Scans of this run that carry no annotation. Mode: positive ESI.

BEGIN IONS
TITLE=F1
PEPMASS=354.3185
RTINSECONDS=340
93.036 63
99.056 48
101.040 52
117.073 74
119.085 100
124.997 81
130.086 60
131.086 59
147.083 45
174.037 34
179.021 41
209.194 101
214.148 71
253.294 67
257.160 67
275.076 62
285.000 31
313.289 206
314.291 84
331.213 50
331.303 999
332.306 226
333.313 60
335.339 45
349.313 217
351.323 34
354.316 936
END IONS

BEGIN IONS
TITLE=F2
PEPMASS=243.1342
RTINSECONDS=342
157.034 114
173.082 132
177.157 83
191.173 38
201.067 135
218.942 83
223.167 83
243.136 999
END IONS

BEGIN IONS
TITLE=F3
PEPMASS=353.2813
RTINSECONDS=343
97.046 114
99.063 123
111.117 106
115.058 95
117.074 123
119.080 71
145.089 108
147.082 130
169.062 116
227.123 112
245.222 168
259.044 98
275.241 51
285.262 32
297.939 32
313.286 211
314.296 106
331.305 999
332.303 109
349.313 139
353.281 51
END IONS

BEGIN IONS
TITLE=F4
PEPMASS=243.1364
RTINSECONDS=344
189.163 159
194.066 25
219.195 116
221.020 82
243.134 999
END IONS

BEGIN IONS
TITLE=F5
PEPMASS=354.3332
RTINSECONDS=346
98.091 74
99.057 51
117.076 76
118.079 74
121.099 71
191.081 63
219.149 64
219.174 54
223.060 57
253.291 56
279.148 43
288.233 48
296.297 38
296.884 43
303.178 76
313.182 55
313.296 237
331.210 37
331.304 999
332.304 93
333.323 57
334.241 52
352.712 34
END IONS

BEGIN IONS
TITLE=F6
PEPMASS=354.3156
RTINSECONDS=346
96.015 38
97.050 91
99.061 70
127.096 81
147.091 135
159.070 81
165.091 52
177.132 61
207.014 57
219.097 65
225.198 73
245.929 66
255.222 55
261.219 56
268.193 33
313.012 57
313.204 48
313.297 159
314.189 44
314.297 85
331.303 999
332.308 177
333.296 91
335.014 69
337.200 48
349.325 43
354.319 602
END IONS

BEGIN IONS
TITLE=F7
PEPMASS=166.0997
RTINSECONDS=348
124.087 999
125.072 198
125.088 238
143.995 254
144.182 232
149.023 170
166.096 959
END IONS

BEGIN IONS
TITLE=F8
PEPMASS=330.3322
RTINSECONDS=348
95.016 999
147.081 378
155.140 594
173.013 360
177.021 477
183.147 540
186.959 270
191.003 189
198.968 504
205.194 603
207.121 333
223.060 288
237.197 297
239.110 252
245.132 369
245.198 477
265.012 522
289.213 324
303.047 396
307.209 540
311.026 531
311.057 306
311.220 396
313.150 216
313.289 450
328.267 450
328.400 198
END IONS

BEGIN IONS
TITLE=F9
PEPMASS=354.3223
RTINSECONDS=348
77.006 62
101.059 42
107.049 47
117.071 67
131.088 165
223.024 37
251.008 43
253.283 62
275.233 58
279.149 53
294.128 43
296.234 55
313.299 117
314.297 109
327.015 66
330.074 46
330.963 55
331.189 56
331.303 999
332.301 148
333.307 99
337.097 55
349.310 193
352.305 35
354.323 914
END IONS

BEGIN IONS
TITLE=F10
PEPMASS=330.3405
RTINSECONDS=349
95.019 96
99.988 176
153.002 67
187.129 128
195.088 35
198.874 48
199.148 101
205.104 133
207.121 213
263.069 112
289.149 96
299.063 101
312.182 83
313.210 136
313.271 173
315.195 139
330.339 999
END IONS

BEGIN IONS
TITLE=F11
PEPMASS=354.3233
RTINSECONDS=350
79.021 101
93.033 55
95.016 69
95.047 83
95.088 60
123.075 46
135.084 60
139.997 71
145.099 81
151.151 62
189.176 89
213.089 63
245.241 69
261.256 75
265.224 45
266.907 48
272.174 60
285.254 44
290.171 48
296.292 44
313.307 59
323.831 54
324.139 77
331.205 60
331.301 815
332.307 362
349.308 88
354.318 999
END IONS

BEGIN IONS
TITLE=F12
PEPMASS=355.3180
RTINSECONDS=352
93.067 58
99.061 31
101.040 62
115.083 37
117.074 46
133.081 50
147.084 42
149.100 37
155.048 57
163.116 85
171.030 30
188.967 44
207.220 55
231.219 50
295.154 40
313.294 278
314.115 31
314.196 59
314.293 92
315.162 45
331.208 94
331.304 999
332.297 157
333.303 55
341.218 57
345.194 34
349.309 34
353.286 66
END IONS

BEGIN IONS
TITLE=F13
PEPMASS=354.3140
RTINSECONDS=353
95.016 54
99.059 38
113.077 46
117.075 93
125.032 49
130.075 41
170.106 95
191.145 44
213.165 37
217.052 47
222.080 44
223.184 82
231.187 50
242.276 35
247.218 44
266.184 47
295.286 77
299.117 48
301.069 46
303.275 58
313.293 155
314.186 45
314.299 52
331.302 576
332.301 138
333.303 93
349.305 60
354.317 999
END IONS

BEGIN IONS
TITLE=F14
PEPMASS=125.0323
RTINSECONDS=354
98.062 999
END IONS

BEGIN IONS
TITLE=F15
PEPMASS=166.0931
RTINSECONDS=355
83.058 138
84.956 112
143.993 206
149.078 153
162.005 199
166.096 999
END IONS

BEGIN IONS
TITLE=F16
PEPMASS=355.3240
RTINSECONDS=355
93.040 94
95.016 123
95.037 97
113.079 84
117.074 89
131.088 91
150.101 120
164.116 104
165.105 56
167.110 70
173.137 73
238.950 57
245.199 56
258.904 56
285.269 48
296.294 80
299.113 73
300.060 53
308.143 75
311.158 43
313.307 164
314.293 59
315.292 83
331.307 999
332.301 83
333.300 301
341.201 78
355.327 429
END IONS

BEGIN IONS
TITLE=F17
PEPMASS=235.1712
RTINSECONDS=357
125.030 872
154.171 412
161.089 904
172.032 936
177.049 999
219.117 539
219.134 539
END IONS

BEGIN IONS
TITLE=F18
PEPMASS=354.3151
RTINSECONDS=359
85.029 75
95.021 85
101.042 100
108.074 56
109.030 70
117.068 51
129.075 63
135.086 74
141.170 82
147.084 89
156.074 63
201.090 56
207.018 51
233.152 55
289.251 74
296.287 75
297.209 96
303.285 71
313.149 78
313.292 396
314.286 116
326.249 60
331.302 999
332.302 160
339.655 90
349.282 58
349.321 104
354.317 759
END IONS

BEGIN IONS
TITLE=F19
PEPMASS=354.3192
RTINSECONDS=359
95.016 37
97.102 38
117.074 89
125.131 32
131.088 51
173.135 69
252.277 45
271.252 35
313.297 70
314.295 65
315.304 32
325.343 61
331.303 999
332.306 99
333.294 55
350.342 47
354.314 688
END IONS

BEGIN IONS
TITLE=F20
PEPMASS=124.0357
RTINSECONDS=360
113.961 999
END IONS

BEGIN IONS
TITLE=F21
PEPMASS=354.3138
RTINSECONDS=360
93.046 45
97.047 49
99.067 117
99.081 47
103.058 51
111.119 52
121.070 63
127.094 45
131.085 68
147.084 67
147.119 65
149.096 51
180.884 46
193.085 39
195.215 72
248.202 36
251.125 33
262.171 40
284.231 34
313.290 211
314.287 75
315.188 33
315.292 34
331.301 999
332.308 167
333.305 68
349.307 50
354.319 605
END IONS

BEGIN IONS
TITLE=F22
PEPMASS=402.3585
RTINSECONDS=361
183.096 97
247.004 151
283.264 999
284.264 302
284.935 112
325.221 125
344.220 67
349.941 88
361.343 123
383.118 47
383.220 82
END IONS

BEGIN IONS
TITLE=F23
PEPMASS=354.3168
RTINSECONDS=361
95.016 97
99.063 38
101.045 55
109.101 36
113.079 51
117.071 87
125.129 36
131.088 141
147.083 68
173.132 55
181.205 40
214.172 46
227.129 58
230.101 39
265.235 66
275.245 42
313.295 252
318.216 40
331.302 999
332.306 160
333.295 49
350.327 67
354.319 679
END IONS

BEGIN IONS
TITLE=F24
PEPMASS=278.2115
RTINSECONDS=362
81.030 194
99.085 137
139.039 176
149.024 103
150.028 131
159.078 143
165.047 155
167.031 149
176.080 146
178.119 176
186.000 176
186.139 115
188.115 76
189.136 115
193.048 176
219.174 999
220.179 143
221.042 76
222.152 258
223.148 173
232.048 158
243.198 61
249.115 170
259.170 140
275.065 49
278.215 683
END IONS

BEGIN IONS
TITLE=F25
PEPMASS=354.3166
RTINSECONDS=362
97.046 96
99.027 71
111.066 42
113.073 97
114.079 68
117.074 59
118.074 33
121.066 61
131.083 39
131.099 57
139.142 51
147.075 55
187.080 48
211.027 32
236.935 55
286.257 53
312.332 35
313.292 152
314.295 72
322.251 43
330.069 36
331.304 948
332.305 249
337.241 49
349.311 47
350.315 44
352.195 34
354.320 999
END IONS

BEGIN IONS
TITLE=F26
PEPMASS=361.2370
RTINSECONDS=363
89.059 125
95.015 148
163.146 155
189.044 63
234.090 72
303.218 56
316.889 94
327.273 311
341.302 123
361.233 999
END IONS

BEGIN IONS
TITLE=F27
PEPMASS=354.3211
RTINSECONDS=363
99.063 105
111.066 56
113.134 41
117.067 47
118.074 34
131.090 113
135.084 63
145.105 39
153.168 45
159.114 42
161.101 36
194.986 38
202.169 49
207.170 37
217.149 41
227.130 42
251.003 42
253.217 34
289.241 37
296.147 37
313.293 180
314.289 65
331.235 37
331.303 863
332.305 148
333.311 96
349.307 135
354.318 999
END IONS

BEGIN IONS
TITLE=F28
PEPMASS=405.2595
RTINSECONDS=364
251.127 55
301.919 81
316.008 81
353.163 90
355.807 45
361.141 193
362.910 86
366.193 195
385.209 69
386.308 107
403.232 57
403.366 133
405.260 999
END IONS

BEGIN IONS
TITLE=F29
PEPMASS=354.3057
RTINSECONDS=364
97.042 33
99.063 39
113.081 75
117.077 44
127.093 36
131.087 67
149.100 33
309.268 38
313.291 215
314.293 43
331.257 35
331.303 999
332.309 80
333.303 30
349.204 31
349.317 63
END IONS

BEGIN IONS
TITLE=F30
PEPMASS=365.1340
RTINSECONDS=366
95.082 381
114.093 652
151.027 457
170.999 610
175.086 305
221.180 390
266.095 110
279.215 390
281.110 212
305.210 135
309.199 618
317.091 415
328.263 279
329.286 440
365.132 999
END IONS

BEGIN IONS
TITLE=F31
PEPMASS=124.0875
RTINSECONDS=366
123.124 129
124.037 314
124.086 999
END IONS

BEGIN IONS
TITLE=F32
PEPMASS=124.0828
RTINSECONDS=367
124.035 198
124.088 999
END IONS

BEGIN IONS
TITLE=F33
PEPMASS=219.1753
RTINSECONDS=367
107.084 54
137.093 50
163.112 76
178.140 75
186.137 109
200.131 79
203.139 68
219.176 999
END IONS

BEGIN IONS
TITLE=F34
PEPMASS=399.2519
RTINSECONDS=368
101.097 175
174.076 96
199.076 191
200.079 99
228.132 74
243.103 85
255.071 97
283.269 131
284.266 83
296.294 92
297.298 99
299.163 999
299.355 85
300.162 61
351.239 97
382.333 40
383.315 64
397.194 48
399.254 959
END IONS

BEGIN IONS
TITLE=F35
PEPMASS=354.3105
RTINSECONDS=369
95.017 60
117.069 41
145.105 41
313.295 70
314.296 32
331.302 999
332.307 277
333.298 60
349.313 140
END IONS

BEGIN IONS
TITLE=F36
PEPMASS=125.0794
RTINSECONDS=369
84.958 999
END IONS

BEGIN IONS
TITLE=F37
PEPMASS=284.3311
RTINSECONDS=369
95.086 145
168.135 108
182.007 152
217.057 113
229.185 125
267.261 142
284.327 999
END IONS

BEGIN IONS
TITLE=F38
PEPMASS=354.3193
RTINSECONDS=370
77.006 79
95.014 71
100.062 63
101.042 71
111.120 73
114.083 49
117.073 160
127.089 57
131.087 102
135.083 92
141.165 44
145.106 64
147.079 83
167.107 38
279.220 39
289.067 37
295.280 58
313.153 38
313.292 215
314.287 83
331.221 61
331.303 999
332.305 179
333.304 83
349.312 90
350.316 41
352.314 42
354.318 855
END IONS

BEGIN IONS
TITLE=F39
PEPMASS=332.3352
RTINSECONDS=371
95.013 112
171.011 46
218.989 186
219.157 60
271.116 199
272.027 55
285.081 123
288.129 101
309.150 142
313.306 115
332.333 999
END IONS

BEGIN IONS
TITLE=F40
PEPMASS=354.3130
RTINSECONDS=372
95.015 40
99.065 72
101.055 38
103.035 37
103.057 38
113.079 38
117.069 29
123.124 29
131.089 38
135.079 32
145.108 37
147.085 38
148.084 26
163.120 32
183.151 38
257.228 24
295.286 24
313.222 42
313.293 134
314.295 80
331.302 496
332.302 248
333.303 61
349.311 100
354.318 999
END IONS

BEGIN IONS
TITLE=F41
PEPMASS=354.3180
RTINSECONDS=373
97.001 48
113.074 45
118.072 35
121.069 39
125.128 41
127.151 46
131.089 113
139.141 50
141.110 39
142.115 43
147.088 111
165.089 36
167.102 31
211.047 34
211.182 37
217.202 59
245.222 48
251.280 45
254.216 48
313.287 158
314.291 42
327.264 39
331.303 999
332.305 195
333.301 68
339.095 35
349.334 86
354.318 963
END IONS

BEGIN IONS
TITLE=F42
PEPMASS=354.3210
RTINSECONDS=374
95.017 48
99.061 41
117.072 33
131.088 63
149.098 52
251.272 42
313.294 243
331.303 999
332.309 168
333.302 31
349.310 73
354.319 675
END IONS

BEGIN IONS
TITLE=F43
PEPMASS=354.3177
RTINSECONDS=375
77.009 37
95.015 74
107.053 33
111.114 37
126.084 33
129.072 33
131.086 75
132.091 36
147.088 40
295.178 30
313.295 230
331.304 999
332.308 224
349.318 60
354.319 686
END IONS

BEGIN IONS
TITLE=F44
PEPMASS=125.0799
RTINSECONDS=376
84.956 98
125.082 999
END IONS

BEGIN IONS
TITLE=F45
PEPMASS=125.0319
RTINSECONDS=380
84.958 733
98.063 999
125.031 879
END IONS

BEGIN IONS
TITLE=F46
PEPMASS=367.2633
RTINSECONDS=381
99.081 130
205.137 77
235.197 46
309.133 64
319.178 66
324.339 99
348.293 110
365.290 116
367.259 999
END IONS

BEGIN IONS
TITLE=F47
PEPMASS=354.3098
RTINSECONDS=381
95.018 43
97.049 41
99.065 44
99.117 42
113.077 32
117.078 40
118.065 64
125.073 54
131.087 78
132.089 35
147.081 49
165.094 42
237.208 57
239.213 40
271.249 40
273.221 33
278.114 41
301.245 38
313.291 262
314.291 31
314.942 40
331.302 999
332.299 370
333.299 65
335.291 51
349.310 91
350.316 40
351.292 32
END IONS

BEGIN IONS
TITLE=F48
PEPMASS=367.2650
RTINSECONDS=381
175.145 83
179.009 59
211.171 54
222.141 42
268.218 75
289.084 54
307.869 64
311.219 75
324.109 60
324.324 31
325.003 54
327.824 58
349.305 56
365.221 66
365.259 226
367.263 999
END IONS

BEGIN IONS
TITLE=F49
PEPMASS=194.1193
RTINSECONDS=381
135.046 377
165.123 85
167.073 182
194.117 999
END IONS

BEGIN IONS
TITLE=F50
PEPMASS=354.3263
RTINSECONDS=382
99.063 46
119.074 32
131.089 77
313.292 130
314.287 38
331.304 999
332.305 315
333.307 61
349.315 83
END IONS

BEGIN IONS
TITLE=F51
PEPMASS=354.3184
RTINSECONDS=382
93.037 31
97.066 30
113.078 48
117.073 58
131.089 67
177.133 48
208.990 32
227.174 31
313.291 181
314.313 32
315.288 42
331.302 999
332.303 213
349.307 45
351.315 38
354.317 917
END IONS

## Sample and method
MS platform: maXis
This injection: run type: blank
Title: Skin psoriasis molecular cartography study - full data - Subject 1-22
